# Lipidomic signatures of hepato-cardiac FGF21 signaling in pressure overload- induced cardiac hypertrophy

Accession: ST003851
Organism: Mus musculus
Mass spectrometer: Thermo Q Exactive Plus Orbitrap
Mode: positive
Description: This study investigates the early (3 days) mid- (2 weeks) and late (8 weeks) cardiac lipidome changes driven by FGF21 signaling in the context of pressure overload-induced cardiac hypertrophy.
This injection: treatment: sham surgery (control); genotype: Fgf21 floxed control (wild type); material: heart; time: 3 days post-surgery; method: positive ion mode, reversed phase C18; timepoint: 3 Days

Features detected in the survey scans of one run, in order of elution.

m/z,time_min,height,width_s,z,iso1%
213.207,19.04,2.0e5,5,-,-
242.925,19.04,1.9e5,11,-,-
294.939,19.04,1.6e5,11,-,-
264.928,19.04,1.4e5,4,-,-
446.888,19.04,1.3e5,11,-,-
162.160,19.04,1.1e5,6,-,-
556.861,19.04,1.1e5,11,-,-
160.181,19.04,1.0e5,7,-,-
400.903,19.04,1.0e5,4,-,-
624.848,19.04,9.9e4,10,-,-
692.835,19.04,9.0e4,9,-,-
515.892,19.04,9.0e4,9,-,-
583.879,19.04,8.5e4,11,-,-
430.914,19.06,9.7e5,12,1,7
498.902,19.06,6.1e5,10,-,-
566.889,19.06,5.5e5,9,-,-
634.877,19.06,3.8e5,9,-,-
702.864,19.06,3.6e5,9,-,-
770.852,19.06,2.5e5,9,-,-
174.160,19.06,2.3e5,9,-,-
838.839,19.06,1.6e5,9,-,-
608.877,19.06,1.5e5,11,-,-
906.826,19.06,1.1e5,9,-,-
157.134,19.06,8.6e4,8,-,-
378.900,19.06,8.2e4,11,-,-
514.876,19.06,7.6e4,9,-,-
582.863,19.06,6.7e4,9,-,-
540.890,19.08,9.4e4,11,-,-
179.035,19.08,9.1e4,12,-,-
172.094,19.09,1.8e5,23,-,-
379.014,19.10,2.1e5,5,-,-
275.118,19.10,1.5e5,6,-,-
173.201,19.11,1.9e5,25,-,-
186.196,19.11,9.3e4,25,-,-
217.105,19.18,2.3e5,44,1,9
156.042,19.21,3.1e5,37,-,-
513.843,19.23,2.0e5,5,-,-
184.986,19.25,2.3e5,3,-,-
453.167,19.31,1.0e5,38,1,27
335.163,19.40,5.6e5,6,-,-
321.147,19.40,4.3e5,5,-,-
379.014,19.40,3.2e5,5,-,-
349.179,19.40,2.8e5,5,-,-
201.008,19.40,1.4e5,4,-,-
513.843,19.40,9.6e4,3,-,-
182.985,19.40,9.5e4,5,-,-
195.123,19.56,1.4e5,35,-,-
195.123,19.66,1.4e5,6,-,-
195.123,19.81,1.5e5,7,-,-
513.843,19.98,1.2e5,3,-,-
